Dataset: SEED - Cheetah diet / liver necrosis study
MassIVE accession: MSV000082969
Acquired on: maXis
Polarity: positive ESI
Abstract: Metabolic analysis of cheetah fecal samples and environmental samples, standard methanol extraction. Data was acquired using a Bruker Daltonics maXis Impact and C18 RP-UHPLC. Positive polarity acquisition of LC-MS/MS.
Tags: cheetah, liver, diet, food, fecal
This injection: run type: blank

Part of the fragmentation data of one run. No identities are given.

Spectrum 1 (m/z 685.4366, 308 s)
peak_mz  Rel. Int.
190.8996  16
685.4355  999

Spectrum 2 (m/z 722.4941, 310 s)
peak_mz  Rel. Int.
495.2659  360
496.2719  106
551.3280  297
552.3322  118
607.3932  328
608.3992  139
663.4527  234
664.4634  113
685.4382  999
686.4427  330

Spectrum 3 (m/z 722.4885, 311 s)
peak_mz  Rel. Int.
495.2654  410
496.2696  195
551.3279  377
552.3358  93
607.3902  283
608.3992  126
663.4632  186
664.4651  101
685.4354  999
686.4379  298

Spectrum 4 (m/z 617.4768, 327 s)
peak_mz  Rel. Int.
331.9529  162
393.9722  213
455.9860  329
475.9928  383
477.9913  348
540.0043  800
558.0162  258
559.5189  999
560.5213  370
615.5747  272

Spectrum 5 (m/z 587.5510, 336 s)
peak_mz  Rel. Int.
190.9039  56
585.5430  54
587.5478  999

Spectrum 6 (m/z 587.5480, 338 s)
peak_mz  Rel. Int.
148.9839  59
190.9004  73
558.0172  65
587.5468  999

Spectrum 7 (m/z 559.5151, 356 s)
peak_mz  Rel. Int.
115.9596  49
559.5182  999

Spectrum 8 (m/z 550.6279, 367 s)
peak_mz  Rel. Int.
80.9476  16
90.9740  24
140.0669  19
158.9624  20
184.8901  20
208.8902  31
216.9190  23
298.3565  14
547.3852  24
550.6292  999

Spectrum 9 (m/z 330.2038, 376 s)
peak_mz  Rel. Int.
83.0607  107
124.0857  602
148.0859  189
165.1146  999
166.1006  136
189.1117  63
207.1235  249
230.1444  160
231.1261  75
240.2727  77

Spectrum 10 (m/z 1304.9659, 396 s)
peak_mz  Rel. Int.
246.8572  82
622.0324  96
683.9509  253
685.9586  87
701.9580  999
702.9559  109
703.9675  311
711.9593  200
713.9501  125
1304.9631  204

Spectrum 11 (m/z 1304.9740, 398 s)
peak_mz  Rel. Int.
246.8632  57
266.9091  58
622.0357  133
683.9476  329
685.9548  79
701.9647  999
702.9660  182
703.9589  429
711.9547  181
713.9602  117

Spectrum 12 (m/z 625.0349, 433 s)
peak_mz  Rel. Int.
393.9703  26
455.9884  28
475.9932  23
477.9896  46
540.0064  120
558.0165  43
622.0289  999
623.0322  177
